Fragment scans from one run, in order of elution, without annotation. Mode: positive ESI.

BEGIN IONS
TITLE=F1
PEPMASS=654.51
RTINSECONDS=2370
171.1379 71
172.1412 10
199.1693 20
227.2005 100
228.2038 20
END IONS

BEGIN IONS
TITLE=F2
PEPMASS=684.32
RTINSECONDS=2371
157.1224 31
159.1381 9
166.1273 5
173.1172 5
175.1329 92
176.1364 9
193.0685 7
195.0839 53
196.0874 7
208.1335 7
227.2004 6
233.1745 46
234.1790 7
240.1052 11
251.1848 5
285.0094 6
291.2160 10
296.1681 8
299.0612 5
309.2268 4
346.1468 8
349.2579 4
353.2678 7
355.0700 7
358.1958 14
359.0277 9
367.2680 5
389.1600 35
390.1616 8
402.2104 7
416.1473 25
417.1518 9
457.2643 100
458.2672 28
459.2659 9
679.4611 4
END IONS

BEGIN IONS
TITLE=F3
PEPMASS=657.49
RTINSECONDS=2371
149.0234 100
150.0269 7
157.1223 11
167.0339 13
175.1329 28
193.0682 4
195.0839 24
227.2004 21
228.2038 6
233.1747 11
357.1879 4
358.1954 17
359.1992 4
389.1601 19
390.1663 12
430.2173 17
431.2205 5
462.1888 15
463.1917 4
END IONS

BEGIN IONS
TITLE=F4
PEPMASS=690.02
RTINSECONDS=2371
149.0234 41
157.1224 36
159.1380 10
167.0340 7
173.1177 5
175.1330 100
176.1364 9
233.1747 50
234.1780 6
251.1850 6
264.0650 5
285.0093 9
291.2163 11
299.0615 13
307.2628 5
309.2266 5
349.2585 5
355.0695 11
356.0709 4
359.0280 7
362.1389 6
367.2681 5
389.2487 4
447.2931 7
462.1892 8
505.3355 7
563.3772 6
621.4188 7
679.4599 10
END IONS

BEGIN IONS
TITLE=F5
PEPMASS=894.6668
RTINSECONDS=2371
195.0834 8
227.2003 22
233.1747 84
234.1779 10
259.1686 9
282.2788 9
285.0091 46
286.0092 10
287.0062 8
291.2163 19
299.0615 22
300.0618 7
307.2629 62
308.2671 16
309.2269 8
313.2732 11
323.2574 8
330.2762 8
334.1683 11
354.2105 18
355.0695 100
356.0699 23
357.0651 14
359.0282 31
360.0282 9
361.0266 9
363.9403 8
367.2689 8
389.2519 7
505.3324 9
621.4190 10
679.4614 9
737.4981 14
746.6119 7
795.5400 15
853.5851 16
END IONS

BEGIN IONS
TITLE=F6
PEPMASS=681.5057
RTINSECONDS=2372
189.0160 9
195.0839 23
215.1641 6
227.2005 78
228.2040 16
233.1747 100
234.1778 14
251.1848 8
285.0093 12
291.2160 26
299.0617 12
301.1409 80
302.1438 17
307.2632 8
309.2271 10
349.2580 10
353.2662 19
355.0698 15
358.1961 7
359.0274 10
367.2683 8
389.1599 26
399.2503 48
400.2543 12
416.1480 15
425.3090 6
447.2935 6
456.2568 13
457.2642 63
484.1701 20
485.1745 9
486.1698 6
505.3340 8
563.3758 8
621.4164 9
679.4583 13
END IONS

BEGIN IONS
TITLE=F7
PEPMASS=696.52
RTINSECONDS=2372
199.1695 6
227.2005 100
228.2039 15
233.1747 25
255.2316 6
291.2161 5
299.0618 4
309.2782 4
355.0702 5
END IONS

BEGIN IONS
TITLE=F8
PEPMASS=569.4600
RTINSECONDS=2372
123.1171 15
227.2005 10
311.2942 28
312.2975 6
368.3521 100
369.3553 30
370.3586 5
394.3677 5
END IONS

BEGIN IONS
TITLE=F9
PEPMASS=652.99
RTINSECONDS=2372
171.1379 79
172.1412 10
199.1692 19
227.2004 100
228.2038 17
END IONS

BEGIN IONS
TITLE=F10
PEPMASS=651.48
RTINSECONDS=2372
171.1379 77
172.1412 6
199.1692 18
227.2004 100
228.2037 11
END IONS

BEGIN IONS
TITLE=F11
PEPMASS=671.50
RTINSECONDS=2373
149.0234 62
157.1224 42
159.1380 10
167.0339 6
173.1174 5
175.1329 100
176.1359 10
195.0843 4
227.2005 97
228.2041 13
233.1748 40
234.1777 5
283.2620 9
285.0095 18
286.0089 4
291.2172 9
299.0614 15
307.2632 5
355.0695 17
356.0695 6
357.0666 5
359.0274 10
360.0279 5
361.0264 5
367.2683 4
430.2168 6
462.1885 6
505.3339 6
563.3781 4
621.4188 7
END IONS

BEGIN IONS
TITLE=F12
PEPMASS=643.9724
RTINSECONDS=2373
177.1118 6
177.1637 11
185.0806 6
189.1637 5
227.2004 12
233.1746 52
234.1776 6
247.2423 9
251.1851 6
255.2318 14
259.2415 7
261.2211 100
262.2242 18
264.0647 7
265.2521 7
282.2789 20
283.2585 8
285.0101 20
291.2158 11
299.0614 20
304.0957 5
307.2631 18
309.2263 6
313.2738 8
355.0693 27
356.0700 11
357.0676 7
359.0284 18
360.0280 5
362.1381 5
367.2678 6
420.1798 6
425.3104 5
447.2942 7
563.3751 8
621.4150 7
END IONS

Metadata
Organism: Theonella swinhoei
MS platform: Q Exactive
Preparation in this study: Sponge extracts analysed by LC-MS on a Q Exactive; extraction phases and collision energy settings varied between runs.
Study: Theonella swinhoei (white chemotype)
